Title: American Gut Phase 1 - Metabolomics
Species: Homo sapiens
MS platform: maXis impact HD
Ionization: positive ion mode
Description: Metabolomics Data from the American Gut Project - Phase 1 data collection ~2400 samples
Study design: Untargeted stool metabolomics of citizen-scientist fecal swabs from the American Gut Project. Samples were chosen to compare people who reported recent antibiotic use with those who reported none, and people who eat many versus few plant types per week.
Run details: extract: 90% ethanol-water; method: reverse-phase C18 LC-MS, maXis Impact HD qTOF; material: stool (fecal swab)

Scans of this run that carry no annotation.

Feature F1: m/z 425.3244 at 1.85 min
141.066=7
145.136=6
170.156=11
173.090=6
187.150=6
187.181=100
188.185=16
275.101=7
288.099=7
307.168=6
314.177=6
332.094=7
351.674=6
377.175=8
391.702=6
392.131=6
395.146=6
419.216=9
422.691=6
423.123=14
423.186=36
423.231=9

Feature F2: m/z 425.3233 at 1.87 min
122.053=3
144.071=5
155.083=4
159.072=3
162.079=4
187.143=5
187.180=100
188.183=9
189.084=4
190.055=5
210.120=5
228.110=3
229.115=4
245.012=3
251.137=3
386.015=3
390.110=3
398.205=3
406.207=4
410.144=3
418.651=3
423.191=13

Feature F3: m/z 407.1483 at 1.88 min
116.071=27
120.078=14
121.085=13
122.101=11
129.105=10
136.076=22
167.073=14
185.131=11
187.073=15
212.105=10
243.106=19
259.040=11
261.090=12
266.117=11
273.089=13
293.004=11
311.104=11
370.135=17
389.195=12
405.166=12
405.212=20
407.154=100

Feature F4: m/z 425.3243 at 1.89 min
131.064=5
161.014=5
170.156=6
187.150=7
187.182=100
188.183=12
229.117=7
255.768=7
256.129=7
263.139=6
269.147=5
282.032=5
297.154=5
327.131=5
344.169=6
379.202=5
382.149=5
388.172=5
407.147=8
417.208=5
423.112=8
423.184=28

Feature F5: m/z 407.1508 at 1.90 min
115.057=7
117.061=7
118.061=6
136.076=7
175.122=6
200.083=6
212.102=6
219.103=6
258.145=5
260.132=5
275.094=6
278.116=8
279.219=5
302.181=5
318.141=5
343.155=5
361.123=5
361.147=5
367.150=5
389.193=6
405.267=5
407.153=100

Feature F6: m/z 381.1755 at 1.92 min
86.062=15
101.925=12
104.057=10
116.068=23
117.072=10
127.021=9
171.071=10
189.088=10
207.074=12
213.120=100
214.114=11
223.108=9
229.077=9
232.109=9
235.114=9
237.124=25
244.094=11
264.152=13
266.115=23
330.119=9
363.182=11
379.144=16

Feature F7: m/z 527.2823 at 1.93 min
127.084=13
155.083=17
159.070=7
189.091=13
197.132=20
226.158=8
246.036=6
300.186=7
323.080=8
327.211=7
329.189=9
330.188=6
355.157=6
381.666=8
382.210=6
398.204=10
415.762=6
424.263=8
438.167=7
525.191=7
525.277=11
527.283=100

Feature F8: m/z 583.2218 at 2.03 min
124.042=5
155.081=7
186.086=4
187.080=5
189.096=10
197.104=4
225.139=5
247.050=6
250.113=5
286.143=6
299.172=4
373.967=5
403.157=8
405.151=5
408.237=4
420.198=5
558.017=8
565.199=5
580.298=7
580.747=5
581.269=8
583.223=100

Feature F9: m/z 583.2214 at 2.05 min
143.119=4
154.138=3
171.074=3
172.083=4
189.082=5
216.096=4
286.134=5
341.155=4
383.678=3
396.186=4
403.153=6
404.152=4
414.201=5
415.251=3
558.019=6
564.276=3
566.211=4
566.298=4
580.256=3
581.267=5
581.311=4
583.222=100

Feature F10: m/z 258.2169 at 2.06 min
81.037=9
86.096=32
95.057=9
96.064=9
103.124=26
128.105=42
132.071=9
143.119=8
149.111=8
159.091=8
163.892=11
173.093=9
177.150=9
193.111=9
195.144=8
199.118=9
202.083=26
211.122=10
218.160=8
240.135=10
241.995=8
258.216=100

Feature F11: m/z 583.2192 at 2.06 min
86.096=3
155.077=3
173.089=6
189.083=4
237.087=3
261.082=4
266.147=4
273.164=3
279.134=3
286.128=3
313.185=3
333.153=3
367.152=5
480.918=3
523.205=5
524.201=3
558.017=5
566.278=4
580.241=3
581.201=4
581.257=10
583.223=100

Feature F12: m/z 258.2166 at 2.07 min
77.048=6
84.083=11
86.094=20
87.033=6
103.122=21
116.072=6
120.082=5
128.106=34
133.090=8
143.121=24
166.134=6
166.820=8
184.079=13
189.102=8
202.120=7
213.098=6
214.125=9
218.090=6
221.105=6
251.125=7
251.911=6
258.218=100

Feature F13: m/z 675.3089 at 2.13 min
120.078=7
127.085=8
143.071=12
147.083=7
155.081=14
158.096=11
167.072=16
173.090=13
185.079=12
189.087=13
266.115=9
276.138=8
279.145=13
286.139=19
288.135=8
343.161=17
399.189=8
471.226=10
671.805=7
672.332=26
673.328=9
675.308=100

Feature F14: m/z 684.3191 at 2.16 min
116.070=2
127.089=3
132.064=3
155.081=6
171.075=12
173.088=4
229.118=24
230.119=4
272.121=3
286.140=7
300.119=17
301.118=3
353.187=2
371.191=4
399.187=7
428.215=4
438.202=3
456.214=3
553.270=3
682.283=3
682.338=3
684.320=100

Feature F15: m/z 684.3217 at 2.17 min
127.086=3
132.064=5
143.083=5
155.080=6
171.077=15
172.077=3
187.075=3
229.118=24
272.126=4
286.135=5
300.117=11
301.122=4
371.196=7
399.189=14
421.166=5
428.216=3
438.195=4
439.201=3
456.211=5
681.317=2
682.298=3
684.320=100

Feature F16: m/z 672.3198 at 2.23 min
127.088=19
132.066=12
136.075=12
155.076=14
171.077=24
183.072=11
189.086=18
286.139=36
300.115=27
341.178=11
355.192=15
367.159=11
371.159=40
427.150=16
428.185=15
430.227=13
513.268=34
541.260=18
669.240=15
669.326=10
670.322=18
672.321=100

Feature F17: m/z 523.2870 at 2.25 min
96.079=7
125.106=8
132.063=6
182.127=11
210.122=15
211.148=7
231.113=7
238.116=5
248.130=5
281.097=6
286.182=8
379.708=5
420.260=9
421.261=6
448.250=6
495.288=20
496.286=6
520.237=11
521.230=12
521.301=7
521.689=5
523.287=100

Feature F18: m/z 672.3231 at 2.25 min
155.083=8
171.077=9
183.076=8
183.147=8
189.089=13
272.122=8
284.163=7
286.140=29
300.115=23
371.155=18
383.162=8
427.171=8
428.179=27
471.222=8
495.252=9
513.269=20
514.273=13
541.260=14
542.263=7
661.279=8
670.303=29
672.320=100

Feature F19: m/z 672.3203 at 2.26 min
143.078=9
169.128=11
171.082=17
189.086=18
230.138=8
258.111=8
272.127=11
286.139=29
300.119=30
343.159=26
369.149=8
371.152=20
379.169=9
385.189=9
428.173=18
513.257=16
541.260=23
669.317=10
669.815=9
670.302=18
670.360=10
672.315=100

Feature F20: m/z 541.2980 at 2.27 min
99.044=6
120.080=6
142.085=7
155.072=16
171.113=11
173.083=11
177.071=6
181.091=8
189.087=8
191.092=11
211.106=6
213.126=9
229.114=10
256.134=6
286.175=15
369.221=5
524.241=6
538.248=6
539.220=10
539.276=20
539.768=8
541.300=100

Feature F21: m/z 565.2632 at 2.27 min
120.082=36
131.082=16
132.068=14
155.080=28
171.072=15
173.091=17
189.085=69
212.100=25
216.097=13
230.112=13
231.111=18
261.121=13
279.138=18
349.179=16
361.161=14
377.194=14
406.206=18
434.210=22
435.198=18
562.252=18
563.262=29
565.262=100

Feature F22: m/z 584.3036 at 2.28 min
116.069=9
127.086=18
143.119=12
155.079=12
171.075=9
171.115=8
172.104=7
189.087=39
216.095=7
244.130=11
255.143=7
286.140=64
287.145=10
300.170=7
316.187=7
343.163=16
368.235=8
407.220=9
465.741=7
581.269=7
582.310=10
584.308=100

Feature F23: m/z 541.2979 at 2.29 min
116.072=5
127.084=10
129.101=8
155.080=30
159.063=6
171.077=5
173.074=7
183.152=8
189.084=5
191.088=7
201.128=11
238.118=9
242.116=7
256.132=5
268.167=14
286.177=9
311.144=5
343.200=8
538.210=6
539.231=10
539.291=22
541.299=100

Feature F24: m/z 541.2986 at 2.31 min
116.067=13
141.056=14
148.077=11
155.072=17
171.074=13
189.086=12
191.089=13
201.104=10
229.122=10
238.117=18
240.174=15
242.113=18
243.134=13
256.128=11
286.176=21
343.196=18
412.216=10
430.173=16
495.243=10
538.224=10
539.284=18
541.299=100

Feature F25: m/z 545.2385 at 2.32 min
85.028=11
116.071=13
136.076=15
155.068=17
173.091=27
177.070=15
189.076=13
215.133=21
242.114=25
243.132=23
286.131=12
297.158=20
373.151=22
375.151=11
384.207=11
401.186=24
430.175=15
542.296=12
543.211=14
543.272=21
543.311=11
545.238=100

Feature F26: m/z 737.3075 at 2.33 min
99.044=15
129.054=6
141.055=20
153.100=8
155.069=100
156.071=10
159.065=27
173.082=35
174.084=12
177.074=7
191.091=72
192.092=7
205.104=12
226.114=6
288.084=6
331.134=7
353.142=19
367.158=13
368.157=8
376.118=8
734.382=9
735.347=10

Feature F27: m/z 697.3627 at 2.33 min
132.061=5
172.107=5
173.091=5
197.102=5
267.133=7
274.162=4
286.130=7
287.141=4
335.137=4
379.162=11
393.192=5
396.200=9
415.690=4
436.197=5
437.133=4
459.199=4
584.304=4
584.342=6
694.300=6
695.302=12
695.367=5
697.364=100

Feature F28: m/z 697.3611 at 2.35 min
116.072=4
132.062=3
244.131=4
268.146=5
284.114=4
286.107=4
368.202=3
379.166=6
396.187=5
399.188=5
416.200=4
426.200=3
436.185=7
448.218=4
539.188=4
555.779=4
584.312=4
694.294=4
694.324=6
695.284=6
695.332=4
697.364=100

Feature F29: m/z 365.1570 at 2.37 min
86.096=2
120.081=4
132.067=9
148.072=2
164.094=4
168.078=3
172.079=2
179.081=3
205.096=3
206.084=2
208.032=3
222.110=3
238.127=3
251.146=9
266.119=2
305.161=7
321.117=3
346.147=3
346.173=2
347.159=2
363.161=100
365.157=66

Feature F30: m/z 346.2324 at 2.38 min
89.060=50
90.064=4
133.086=47
134.088=4
177.112=16
178.115=3
221.137=6
239.148=3
283.174=5
327.201=100
328.205=28
329.206=6
344.227=6

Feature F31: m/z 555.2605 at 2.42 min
86.096=3
95.047=3
116.072=4
127.086=5
141.053=3
145.057=3
155.071=24
159.064=3
159.178=3
173.083=6
191.089=4
207.073=3
213.123=20
214.125=7
217.122=3
229.120=4
393.211=19
394.218=7
539.241=4
553.258=3
553.303=6
555.262=100

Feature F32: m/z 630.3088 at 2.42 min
99.043=13
116.075=13
167.083=13
171.073=15
185.089=12
189.086=20
213.120=18
229.116=17
242.111=14
284.124=11
327.196=16
330.151=11
355.194=12
386.171=21
397.202=16
453.256=12
471.264=13
481.245=16
499.258=27
500.254=13
628.327=17
630.312=100

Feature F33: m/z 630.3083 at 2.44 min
129.063=12
132.064=21
158.094=16
185.092=13
214.087=17
224.103=16
231.112=75
232.123=12
242.110=21
243.114=13
355.191=14
362.692=15
368.154=13
386.155=20
435.221=13
471.259=21
481.240=17
486.261=20
499.241=12
500.257=21
628.297=19
630.312=100

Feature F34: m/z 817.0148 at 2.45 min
163.015=2
221.018=10
223.017=3
238.985=11
240.981=6
415.998=3
416.995=6
417.498=3
417.995=9
418.488=3
419.002=100
420.007=20
421.001=94
422.005=12
422.997=23
423.998=4

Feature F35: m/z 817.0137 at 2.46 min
200.987=3
221.019=7
223.014=3
227.997=2
238.984=8
240.982=7
327.980=2
415.994=3
416.994=12
417.499=2
417.994=6
419.003=100
420.005=15
421.000=93
422.004=13
422.224=2
422.997=19
423.998=3

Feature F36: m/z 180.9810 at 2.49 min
76.977=15
81.033=7
84.079=4
90.991=4
99.001=4
99.043=4
109.028=7
111.042=4
116.985=7
117.009=6
126.991=4
127.039=3
129.100=4
130.102=4
133.003=8
136.975=9
145.002=20
157.013=4
163.009=6
164.068=4
168.110=6
180.981=100

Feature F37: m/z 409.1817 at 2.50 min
84.082=2
86.095=4
130.087=2
132.064=4
136.079=6
137.996=2
163.088=2
189.089=3
191.120=2
205.089=2
211.138=2
226.079=2
261.154=2
349.183=3
371.224=4
383.370=2
389.225=2
398.703=2
399.171=3
407.188=22
407.243=2
409.184=100

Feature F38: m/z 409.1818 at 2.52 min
84.083=2
112.078=2
132.064=2
136.077=5
233.161=2
349.183=14
350.186=2
371.216=4
394.196=2
407.189=100
409.184=61

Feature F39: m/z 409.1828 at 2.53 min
120.080=2
349.183=12
350.184=2
407.188=100
409.184=27

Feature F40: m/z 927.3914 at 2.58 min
99.043=9
125.059=7
127.043=5
127.074=15
141.054=22
145.085=5
155.070=100
156.075=15
159.065=16
173.078=24
174.087=7
191.091=28
192.093=5
205.107=29
269.105=5
281.096=7
290.143=5
331.142=10
353.144=13
367.161=48
381.171=12
543.225=9

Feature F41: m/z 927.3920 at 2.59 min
99.042=10
109.026=5
127.073=6
141.053=26
155.069=100
156.075=15
159.066=19
173.079=38
174.083=8
191.091=22
205.104=21
215.085=6
331.145=8
332.140=6
353.146=25
367.159=32
368.166=7
381.174=19
382.174=5
469.207=5
557.242=7
571.258=5

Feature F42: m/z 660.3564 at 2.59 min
116.069=31
129.105=12
171.079=20
189.086=15
228.100=21
241.096=15
300.163=11
339.173=12
396.187=17
413.253=12
414.196=22
446.221=22
447.228=14
499.273=13
500.212=12
527.289=17
545.289=44
546.305=17
642.310=12
657.385=17
658.332=17
660.353=100

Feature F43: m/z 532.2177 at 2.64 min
156.075=3
177.074=3
181.051=4
191.088=3
251.072=4
260.076=3
265.087=7
275.091=13
282.087=3
293.088=4
297.111=7
309.082=4
327.088=4
342.113=10
357.128=3
383.110=3
396.117=3
473.143=100
474.146=32
475.148=4
530.279=7
532.220=89

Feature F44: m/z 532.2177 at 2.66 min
143.030=4
231.063=9
235.075=4
242.059=3
261.077=3
263.070=4
265.087=11
267.063=4
275.090=16
282.094=6
293.080=5
297.113=8
309.072=5
327.087=6
342.107=7
357.136=6
413.122=4
473.144=100
474.146=27
475.150=4
530.279=5
532.218=85

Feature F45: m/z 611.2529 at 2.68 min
116.070=4
136.076=4
189.085=5
195.145=4
207.085=6
226.115=4
242.107=5
244.134=4
245.127=5
279.089=4
311.124=5
368.172=6
463.725=4
471.260=5
499.259=8
510.185=4
551.239=4
593.248=6
596.309=4
608.254=5
608.355=5
611.254=100

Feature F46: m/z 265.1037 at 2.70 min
86.097=6
106.050=3
116.067=4
120.081=9
122.103=3
124.076=4
126.098=5
135.105=3
156.076=3
159.087=3
174.059=4
191.032=3
191.107=4
209.116=4
213.156=4
227.064=5
233.114=3
247.129=3
255.147=3
258.903=5
259.892=3
265.104=100

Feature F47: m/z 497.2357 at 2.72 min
89.058=4
116.069=2
120.079=2
125.060=3
133.069=2
155.068=2
173.080=4
199.100=2
206.088=3
213.123=3
215.143=2
253.138=3
254.150=2
258.124=2
265.103=2
319.151=2
331.173=2
441.235=2
451.078=2
455.239=2
495.239=14
497.237=100

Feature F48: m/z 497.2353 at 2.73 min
87.045=2
89.060=5
99.044=2
116.070=3
120.079=2
169.135=2
200.097=2
211.183=2
217.113=3
280.120=2
290.158=3
303.099=2
307.105=2
349.182=2
394.678=2
417.193=2
437.236=5
438.243=2
478.182=3
495.149=2
495.239=60
497.237=100

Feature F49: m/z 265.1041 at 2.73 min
83.084=6
117.066=6
120.080=11
123.048=5
135.031=6
156.074=7
162.097=9
167.067=6
175.078=5
175.120=5
186.051=6
200.090=6
200.150=7
205.019=8
211.098=6
214.960=5
228.095=5
241.109=7
248.125=5
256.150=8
261.097=5
265.106=100

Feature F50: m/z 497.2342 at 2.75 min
437.234=13
495.240=100
497.235=35

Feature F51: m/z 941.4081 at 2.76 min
99.043=6
109.028=5
113.064=4
125.058=4
141.054=19
155.069=100
156.073=10
159.064=7
173.080=21
191.089=31
205.105=20
229.078=4
331.138=15
349.145=5
353.142=18
367.160=20
368.167=6
381.173=32
382.179=6
543.230=6
544.238=6
938.453=4

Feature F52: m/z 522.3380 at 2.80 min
87.044=3
89.060=46
131.070=2
133.086=52
134.089=3
177.112=23
221.139=6
265.164=4
309.190=3
353.216=2
459.280=3
503.306=100
504.310=24
505.312=5
520.333=88
522.338=5

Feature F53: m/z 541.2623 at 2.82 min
124.079=3
133.083=2
155.075=3
164.067=2
173.078=2
177.108=3
181.035=2
182.081=3
191.077=2
213.121=5
214.125=3
304.090=2
305.155=3
372.172=2
481.256=3
482.281=2
499.278=2
511.191=2
538.284=2
539.200=3
539.268=40
541.261=100

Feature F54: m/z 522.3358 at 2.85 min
87.042=4
89.059=49
90.063=2
131.069=3
133.085=51
134.088=3
177.112=23
178.113=2
221.136=6
265.166=3
283.174=3
309.190=3
353.220=2
415.252=3
459.282=5
503.307=100
504.309=24
505.315=5
520.333=80
522.341=4

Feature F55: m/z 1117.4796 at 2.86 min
99.041=5
127.075=8
141.053=14
155.070=100
156.072=9
159.063=16
173.080=21
174.081=5
191.091=36
205.108=12
281.102=4
331.133=5
353.143=7
367.159=39
381.179=19
395.177=5
515.192=4
529.215=5
543.229=10
544.230=4
557.244=10
571.254=4

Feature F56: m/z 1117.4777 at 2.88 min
99.043=5
141.054=11
155.070=100
156.074=11
159.066=12
173.081=32
177.075=4
191.089=25
192.102=4
197.101=3
205.106=27
299.117=3
331.139=9
353.146=8
364.180=4
367.159=30
368.170=4
381.176=19
395.189=4
543.238=9
557.250=11
558.255=4

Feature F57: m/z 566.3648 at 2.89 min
87.044=3
89.059=25
133.085=29
134.088=2
177.111=14
221.138=4
265.163=3
309.191=2
547.332=65
548.335=17
549.338=4
564.359=100
566.364=5

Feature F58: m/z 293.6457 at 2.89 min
86.099=20
89.060=26
115.075=14
145.015=44
152.065=16
163.027=44
181.040=13
183.082=21
189.046=17
190.089=14
205.095=13
207.053=52
218.099=34
227.107=15
232.098=26
233.071=41
249.099=16
251.082=52
264.151=15
271.129=100
272.129=24
277.095=48

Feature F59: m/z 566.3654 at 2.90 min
87.044=2
89.059=24
133.086=28
177.112=13
221.138=5
265.165=2
547.333=64
548.336=17
549.338=4
564.359=100
566.366=6

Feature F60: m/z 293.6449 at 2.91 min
89.059=20
125.055=10
139.055=18
145.016=16
161.065=23
163.025=10
166.090=11
189.043=37
205.041=10
205.101=10
207.051=16
218.098=30
233.065=17
240.110=16
248.152=12
249.118=31
251.079=31
252.083=11
265.157=14
271.130=100
272.131=14
277.094=37

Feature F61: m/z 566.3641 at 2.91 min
87.044=2
89.060=21
133.086=29
177.112=13
221.138=5
265.163=3
547.333=67
548.336=18
549.338=4
564.360=100
566.364=6

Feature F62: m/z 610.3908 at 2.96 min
87.044=3
89.060=29
133.086=31
177.112=11
221.137=4
591.357=43
592.363=12
593.363=3
608.386=100
610.392=7

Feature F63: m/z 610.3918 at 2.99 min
87.044=3
89.059=26
131.070=2
133.085=30
134.089=3
177.111=11
221.136=3
591.358=47
592.360=13
593.364=3
608.384=100
610.391=7
